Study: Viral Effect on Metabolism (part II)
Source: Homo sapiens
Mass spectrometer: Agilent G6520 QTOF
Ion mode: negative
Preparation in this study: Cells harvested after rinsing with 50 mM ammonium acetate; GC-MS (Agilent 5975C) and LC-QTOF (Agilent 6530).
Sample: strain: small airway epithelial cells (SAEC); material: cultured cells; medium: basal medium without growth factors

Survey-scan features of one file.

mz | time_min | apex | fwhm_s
497.071 | 10.98 | 1.6e3 | 10
728.419 | 10.98 | 1.5e3 | 22
515.287 | 10.98 | 1.4e3 | 36
606.362 | 10.98 | 1.4e3 | 14
342.097 | 10.98 | 1.3e3 | 13
254.962 | 10.98 | 1.2e3 | 10
530.033 | 10.98 | 1.2e3 | 9
520.951 | 10.98 | 1.1e3 | 31
353.179 | 10.99 | 2.8e3 | 16
419.148 | 10.99 | 2.8e3 | 16
391.106 | 10.99 | 2.0e3 | 29
229.085 | 10.99 | 1.7e3 | 20
309.023 | 10.99 | 1.5e3 | 36
455.057 | 10.99 | 1.5e3 | 31
343.125 | 10.99 | 1.3e3 | 30
525.111 | 11.01 | 2.1e3 | 15
674.920 | 11.01 | 1.5e3 | 23
544.983 | 11.01 | 1.4e3 | 22
358.168 | 11.01 | 1.3e3 | 17
373.055 | 11.03 | 3.4e3 | 32
568.955 | 11.03 | 3.0e3 | 29
305.064 | 11.03 | 2.5e3 | 11
439.029 | 11.03 | 2.3e3 | 34
414.991 | 11.03 | 1.5e3 | 30
245.047 | 11.03 | 1.4e3 | 18
269.034 | 11.03 | 1.4e3 | 9
192.066 | 11.03 | 1.3e3 | 34
671.072 | 11.03 | 1.3e3 | 9
584.951 | 11.03 | 1.1e3 | 13
415.150 | 11.03 | 1.1e3 | 5
502.983 | 11.04 | 3.3e3 | 25
289.073 | 11.04 | 2.9e3 | 91
345.071 | 11.04 | 2.5e3 | 13
273.043 | 11.04 | 2.1e3 | 28
258.985 | 11.04 | 2.0e3 | 42
444.972 | 11.04 | 1.3e3 | 40
165.063 | 11.04 | 1.2e3 | 18
367.111 | 11.04 | 1.2e3 | 9
253.074 | 11.06 | 2.1e3 | 115
459.142 | 11.06 | 1.8e3 | 20
415.066 | 11.08 | 2.9e3 | 37
330.982 | 11.08 | 1.8e3 | 55
262.949 | 11.08 | 1.6e3 | 16
136.937 | 11.08 | 1.5e3 | 28
162.961 | 11.08 | 1.2e3 | 53
217.083 | 11.09 | 1.4e3 | 8
199.170 | 11.09 | 1.3e3 | 120
304.935 | 11.09 | 1.2e3 | 44
243.069 | 11.09 | 1.1e3 | 5
178.980 | 11.11 | 1.1e3 | 12
205.053 | 11.13 | 2.4e3 | 68
352.859 | 11.13 | 2.1e3 | 37
339.045 | 11.13 | 1.7e3 | 50
337.232 | 11.13 | 1.4e3 | 21
480.968 | 11.13 | 1.3e3 | 59
246.898 | 11.14 | 1.7e3 | 39
427.010 | 11.14 | 1.3e3 | 15
461.283 | 11.14 | 1.3e3 | 28
280.978 | 11.16 | 3.3e3 | 119
242.948 | 11.16 | 1.7e3 | 18
475.298 | 11.16 | 1.2e3 | 14
275.101 | 11.16 | 1.2e3 | 18
222.931 | 11.18 | 1.6e3 | 65
220.945 | 11.18 | 1.1e3 | 31
156.954 | 11.19 | 2.8e3 | 63
255.024 | 11.19 | 1.5e3 | 6
380.981 | 11.19 | 1.2e3 | 22
243.072 | 11.19 | 1.1e3 | 5
466.956 | 11.19 | 1.1e3 | 31
178.984 | 11.19 | 1.1e3 | 8
269.041 | 11.21 | 1.4e3 | 19
202.052 | 11.23 | 1.7e3 | 5
518.958 | 11.23 | 1.5e3 | 49
354.857 | 11.23 | 1.1e3 | 15
177.984 | 11.24 | 1.4e3 | 95
276.943 | 11.24 | 1.3e3 | 39
258.985 | 11.26 | 2.1e3 | 31
225.080 | 11.26 | 1.4e3 | 19
146.046 | 11.29 | 3.0e3 | 36
227.201 | 11.29 | 2.5e3 | 107
350.868 | 11.29 | 2.3e3 | 65
174.060 | 11.29 | 1.7e3 | 37
325.025 | 11.29 | 1.5e3 | 7
427.013 | 11.29 | 1.3e3 | 5
456.835 | 11.31 | 1.3e3 | 51
255.025 | 11.33 | 1.8e3 | 44
275.221 | 11.33 | 1.2e3 | 12
307.026 | 11.34 | 1.5e3 | 18
426.960 | 11.34 | 1.4e3 | 7
447.272 | 11.34 | 1.4e3 | 13
591.334 | 11.34 | 1.3e3 | 23
249.035 | 11.36 | 2.9e3 | 21
98.952 | 11.36 | 1.9e3 | 69
511.321 | 11.36 | 1.4e3 | 9
513.290 | 11.36 | 1.2e3 | 25
291.061 | 11.38 | 3.9e3 | 10
339.040 | 11.38 | 1.7e3 | 14
489.291 | 11.38 | 1.5e3 | 19
329.059 | 11.38 | 1.3e3 | 8
334.139 | 11.38 | 1.2e3 | 9
345.011 | 11.39 | 3.1e3 | 25
217.085 | 11.39 | 2.7e3 | 28
271.083 | 11.39 | 1.9e3 | 51
273.041 | 11.39 | 1.4e3 | 6
448.265 | 11.41 | 1.3e3 | 97
417.269 | 11.41 | 1.1e3 | 29
480.974 | 11.41 | 1.1e3 | 12
248.047 | 11.41 | 1.1e3 | 18
276.939 | 11.43 | 1.4e3 | 6
261.059 | 11.43 | 1.3e3 | 27
380.988 | 11.43 | 1.2e3 | 12
192.033 | 11.43 | 1.1e3 | 10
435.279 | 11.44 | 1.1e3 | 18
217.004 | 11.44 | 1.1e3 | 33
478.971 | 11.46 | 1.4e3 | 6
165.018 | 11.46 | 1.3e3 | 27
285.048 | 11.48 | 3.5e3 | 79
345.079 | 11.48 | 1.9e3 | 9
412.993 | 11.48 | 1.5e3 | 55
463.289 | 11.48 | 1.1e3 | 32
426.960 | 11.49 | 1.6e3 | 23
275.102 | 11.49 | 1.3e3 | 26
310.877 | 11.51 | 3.4e3 | 72
174.059 | 11.51 | 2.3e3 | 111
368.916 | 11.51 | 1.5e3 | 56
472.253 | 11.51 | 1.4e3 | 30
365.243 | 11.51 | 1.1e3 | 13
245.049 | 11.53 | 1.3e3 | 17
449.284 | 11.53 | 1.2e3 | 23
291.097 | 11.54 | 1.8e3 | 28
178.980 | 11.54 | 1.1e3 | 34
194.941 | 11.56 | 2.3e3 | 112
372.999 | 11.56 | 2.2e3 | 56
289.075 | 11.56 | 2.2e3 | 13
352.863 | 11.56 | 1.5e3 | 20
248.044 | 11.56 | 1.1e3 | 7
134.973 | 11.58 | 1.7e3 | 77
478.966 | 11.58 | 1.5e3 | 14
475.299 | 11.58 | 1.4e3 | 32
337.230 | 11.58 | 1.3e3 | 16
384.951 | 11.58 | 1.3e3 | 57
176.929 | 11.58 | 1.2e3 | 72
273.035 | 11.58 | 1.1e3 | 8
344.959 | 11.59 | 2.8e3 | 12
307.028 | 11.59 | 1.9e3 | 29
245.051 | 11.59 | 1.7e3 | 29
276.941 | 11.59 | 1.4e3 | 30
286.913 | 11.61 | 2.2e3 | 78
275.222 | 11.61 | 1.1e3 | 8
371.185 | 11.61 | 1.1e3 | 38
245.047 | 11.63 | 1.6e3 | 7
472.252 | 11.63 | 1.5e3 | 16
225.078 | 11.63 | 1.3e3 | 5
112.985 | 11.63 | 1.2e3 | 85
325.191 | 11.63 | 1.1e3 | 8
243.075 | 11.64 | 3.1e3 | 53
350.866 | 11.64 | 1.9e3 | 12
360.989 | 11.64 | 1.7e3 | 68
337.232 | 11.64 | 1.4e3 | 32
238.902 | 11.64 | 1.4e3 | 52
430.971 | 11.64 | 1.3e3 | 40
201.062 | 11.64 | 1.2e3 | 27
503.279 | 11.64 | 1.1e3 | 15
494.970 | 11.64 | 1.1e3 | 32
394.976 | 11.66 | 1.2e3 | 66
132.996 | 11.66 | 1.1e3 | 28
302.946 | 11.68 | 2.5e3 | 63
267.036 | 11.68 | 1.8e3 | 45
663.353 | 11.68 | 1.4e3 | 17
339.037 | 11.68 | 1.1e3 | 15
279.040 | 11.68 | 1.1e3 | 34
326.905 | 11.69 | 1.3e3 | 9
444.243 | 11.69 | 1.2e3 | 27
334.144 | 11.69 | 1.1e3 | 44
608.382 | 11.69 | 1.1e3 | 25
476.323 | 11.69 | 1.1e3 | 26
249.034 | 11.71 | 3.4e3 | 19
391.240 | 11.71 | 1.1e3 | 16
344.962 | 11.74 | 2.8e3 | 31
263.064 | 11.74 | 2.6e3 | 6
609.355 | 11.74 | 1.4e3 | 27
195.053 | 11.76 | 1.9e3 | 19
417.269 | 11.76 | 1.4e3 | 37
591.335 | 11.78 | 1.5e3 | 33
366.843 | 11.78 | 1.3e3 | 56
514.294 | 11.78 | 1.2e3 | 47
325.017 | 11.78 | 1.2e3 | 11
180.952 | 11.79 | 1.8e3 | 118
432.813 | 11.79 | 1.3e3 | 36
468.275 | 11.79 | 1.2e3 | 54
386.820 | 11.79 | 1.1e3 | 12
283.063 | 11.79 | 1.1e3 | 18
463.292 | 11.81 | 1.6e3 | 19
320.996 | 11.81 | 1.3e3 | 31
494.958 | 11.81 | 1.1e3 | 14
531.278 | 11.83 | 1.1e3 | 8
430.969 | 11.83 | 1.1e3 | 48
248.047 | 11.84 | 1.1e3 | 33
403.001 | 11.84 | 1.1e3 | 49
597.403 | 11.86 | 1.4e3 | 47
232.916 | 11.86 | 1.3e3 | 15
262.074 | 11.86 | 1.2e3 | 30
275.105 | 11.86 | 1.1e3 | 16
296.942 | 11.88 | 1.5e3 | 29
201.060 | 11.88 | 1.3e3 | 18
220.942 | 11.89 | 2.6e3 | 72
226.083 | 11.91 | 1.3e3 | 23
94.981 | 11.93 | 2.6e3 | 97
583.356 | 11.93 | 1.2e3 | 14
278.983 | 11.93 | 1.2e3 | 19
637.347 | 11.93 | 1.1e3 | 17
376.962 | 11.94 | 1.3e3 | 27
239.087 | 11.94 | 1.2e3 | 29
238.989 | 11.94 | 1.1e3 | 20
278.927 | 11.98 | 2.4e3 | 48
463.283 | 11.98 | 1.5e3 | 9
380.977 | 11.98 | 1.3e3 | 37
472.260 | 11.98 | 1.2e3 | 8
325.021 | 11.98 | 1.1e3 | 8
352.859 | 11.99 | 1.4e3 | 18
158.996 | 11.99 | 1.2e3 | 21
261.124 | 12.01 | 1.1e3 | 8
360.930 | 12.03 | 2.0e3 | 63
205.057 | 12.03 | 1.6e3 | 4
192.069 | 12.03 | 1.6e3 | 111
318.919 | 12.03 | 1.4e3 | 34
418.254 | 12.03 | 1.2e3 | 40
204.964 | 12.04 | 2.4e3 | 19
236.917 | 12.04 | 1.6e3 | 30
211.065 | 12.04 | 1.5e3 | 70
302.889 | 12.04 | 1.5e3 | 52
320.998 | 12.04 | 1.2e3 | 7
449.164 | 12.06 | 1.3e3 | 44
475.301 | 12.08 | 1.4e3 | 15
325.015 | 12.08 | 1.1e3 | 12
531.291 | 12.09 | 1.3e3 | 8
360.987 | 12.09 | 1.2e3 | 9
165.022 | 12.09 | 1.2e3 | 30
289.075 | 12.11 | 2.1e3 | 29
473.281 | 12.11 | 1.6e3 | 76
388.129 | 12.11 | 1.1e3 | 12
192.957 | 12.13 | 3.0e3 | 54
292.916 | 12.13 | 1.2e3 | 53
382.819 | 12.14 | 1.2e3 | 36
173.103 | 12.16 | 1.2e3 | 22
158.990 | 12.18 | 1.2e3 | 10
254.878 | 12.19 | 1.4e3 | 28
330.984 | 12.19 | 1.2e3 | 17
248.043 | 12.19 | 1.1e3 | 9
270.929 | 12.21 | 1.8e3 | 39
205.053 | 12.21 | 1.6e3 | 56
209.069 | 12.23 | 2.1e3 | 185
294.898 | 12.23 | 1.4e3 | 17
320.997 | 12.23 | 1.2e3 | 31
276.858 | 12.23 | 1.2e3 | 29
505.266 | 12.23 | 1.1e3 | 5
344.967 | 12.24 | 2.0e3 | 20
235.181 | 12.24 | 1.8e3 | 132
417.272 | 12.24 | 1.2e3 | 4
296.939 | 12.24 | 1.2e3 | 37
468.266 | 12.24 | 1.1e3 | 8
384.888 | 12.24 | 1.1e3 | 32
214.939 | 12.26 | 3.3e3 | 75
345.091 | 12.26 | 1.3e3 | 6
337.232 | 12.26 | 1.2e3 | 38
230.911 | 12.26 | 1.2e3 | 9
583.346 | 12.26 | 1.1e3 | 19
475.300 | 12.28 | 1.3e3 | 4
357.218 | 12.28 | 1.3e3 | 22
468.283 | 12.28 | 1.1e3 | 8
330.979 | 12.29 | 1.5e3 | 66
196.987 | 12.29 | 1.4e3 | 51
238.905 | 12.29 | 1.3e3 | 6
192.902 | 12.29 | 1.1e3 | 30
325.021 | 12.31 | 1.2e3 | 12
448.261 | 12.31 | 1.1e3 | 12
273.022 | 12.33 | 1.8e3 | 47
248.049 | 12.33 | 1.3e3 | 12
114.980 | 12.33 | 1.1e3 | 79
661.366 | 12.33 | 1.1e3 | 20
399.144 | 12.34 | 1.6e3 | 12
238.096 | 12.34 | 1.3e3 | 15
158.993 | 12.34 | 1.3e3 | 7
261.057 | 12.36 | 1.5e3 | 74
531.285 | 12.38 | 1.5e3 | 29
230.914 | 12.38 | 1.4e3 | 48
238.903 | 12.38 | 1.3e3 | 15
624.407 | 12.38 | 1.1e3 | 65
165.038 | 12.39 | 2.5e3 | 14
289.073 | 12.39 | 1.9e3 | 16
352.862 | 12.39 | 1.3e3 | 26
152.031 | 12.39 | 1.3e3 | 32
608.383 | 12.39 | 1.2e3 | 64
490.278 | 12.39 | 1.2e3 | 11
132.996 | 12.39 | 1.1e3 | 33
450.307 | 12.41 | 1.2e3 | 20
238.093 | 12.43 | 1.3e3 | 40
308.100 | 12.46 | 1.8e3 | 12
476.326 | 12.48 | 1.7e3 | 34
325.022 | 12.51 | 1.2e3 | 7
254.958 | 12.53 | 2.6e3 | 103
196.988 | 12.53 | 1.3e3 | 21
277.052 | 12.53 | 1.1e3 | 12
511.322 | 12.54 | 3.3e3 | 62
274.053 | 12.54 | 2.3e3 | 93
180.996 | 12.54 | 2.1e3 | 17
663.359 | 12.56 | 1.6e3 | 125
472.253 | 12.56 | 1.6e3 | 56
345.088 | 12.56 | 1.5e3 | 80
475.300 | 12.56 | 1.5e3 | 16
225.080 | 12.56 | 1.4e3 | 67
211.069 | 12.56 | 1.3e3 | 23
460.310 | 12.56 | 1.2e3 | 11
188.902 | 12.56 | 1.2e3 | 9
474.257 | 12.56 | 1.1e3 | 15
494.297 | 12.58 | 1.5e3 | 121
661.371 | 12.58 | 1.3e3 | 43
516.294 | 12.58 | 1.3e3 | 7
530.310 | 12.58 | 1.2e3 | 15
271.083 | 12.59 | 2.0e3 | 75
531.282 | 12.59 | 1.6e3 | 18
512.319 | 12.59 | 1.3e3 | 47
158.997 | 12.59 | 1.3e3 | 12
339.040 | 12.59 | 1.1e3 | 34
116.998 | 12.59 | 1.1e3 | 10
470.256 | 12.61 | 2.3e3 | 89
517.285 | 12.61 | 1.9e3 | 98
305.037 | 12.61 | 1.3e3 | 16
254.880 | 12.61 | 1.3e3 | 17
276.049 | 12.61 | 1.2e3 | 19
238.900 | 12.61 | 1.1e3 | 11
275.051 | 12.63 | 1.3e3 | 10
165.025 | 12.63 | 1.3e3 | 9
444.239 | 12.63 | 1.3e3 | 10
201.026 | 12.64 | 3.7e3 | 49
232.918 | 12.64 | 1.6e3 | 11
173.957 | 12.64 | 1.5e3 | 82
490.286 | 12.64 | 1.4e3 | 50
388.133 | 12.64 | 1.4e3 | 59
236.990 | 12.64 | 1.2e3 | 34
505.271 | 12.64 | 1.2e3 | 35
635.358 | 12.66 | 1.8e3 | 90
230.989 | 12.66 | 1.8e3 | 35
444.246 | 12.66 | 1.6e3 | 62
365.238 | 12.66 | 1.2e3 | 6
537.339 | 12.66 | 1.2e3 | 14
274.052 | 12.68 | 2.9e3 | 27
210.914 | 12.68 | 2.0e3 | 53
503.278 | 12.68 | 2.0e3 | 81
136.937 | 12.68 | 1.9e3 | 110
130.993 | 12.68 | 1.9e3 | 38
529.286 | 12.68 | 1.4e3 | 117
289.079 | 12.68 | 1.4e3 | 12
281.247 | 12.68 | 1.1e3 | 9
665.336 | 12.68 | 1.1e3 | 36
513.296 | 12.69 | 1.9e3 | 80
278.925 | 12.69 | 1.3e3 | 6
502.252 | 12.69 | 1.3e3 | 41
471.264 | 12.69 | 1.2e3 | 8
515.293 | 12.71 | 2.3e3 | 111
192.902 | 12.71 | 1.6e3 | 33
325.019 | 12.71 | 1.4e3 | 24
637.343 | 12.71 | 1.4e3 | 48
664.355 | 12.71 | 1.1e3 | 18
132.937 | 12.73 | 3.4e3 | 73
448.264 | 12.73 | 1.5e3 | 19
114.926 | 12.73 | 1.4e3 | 75
419.239 | 12.73 | 1.1e3 | 24
471.260 | 12.74 | 1.3e3 | 31
339.033 | 12.74 | 1.2e3 | 26
115.076 | 12.74 | 1.2e3 | 82
358.798 | 12.74 | 1.1e3 | 20
248.049 | 12.74 | 1.1e3 | 8
408.279 | 12.76 | 2.2e3 | 45
476.334 | 12.76 | 1.8e3 | 11
326.851 | 12.78 | 3.3e3 | 27
261.127 | 12.79 | 1.4e3 | 48
497.275 | 12.79 | 1.2e3 | 27
132.997 | 12.79 | 1.2e3 | 19
180.992 | 12.83 | 1.7e3 | 35
355.037 | 12.83 | 1.1e3 | 14
236.861 | 12.84 | 3.2e3 | 26
244.905 | 12.84 | 2.9e3 | 28
202.054 | 12.84 | 2.6e3 | 112
271.012 | 12.84 | 1.5e3 | 11
82.976 | 12.84 | 1.1e3 | 25
140.941 | 12.84 | 1.1e3 | 27
342.825 | 12.86 | 2.3e3 | 28
206.914 | 12.86 | 1.4e3 | 24
261.125 | 12.86 | 1.2e3 | 12
253.069 | 12.88 | 1.4e3 | 21
196.994 | 12.88 | 1.3e3 | 11
491.276 | 12.88 | 1.1e3 | 15
459.310 | 12.89 | 3.7e3 | 104
260.879 | 12.89 | 3.1e3 | 28
285.045 | 12.89 | 3.0e3 | 90
255.025 | 12.89 | 1.4e3 | 36
662.369 | 12.89 | 1.2e3 | 55
477.321 | 12.91 | 1.1e3 | 8
222.889 | 12.93 | 2.0e3 | 18
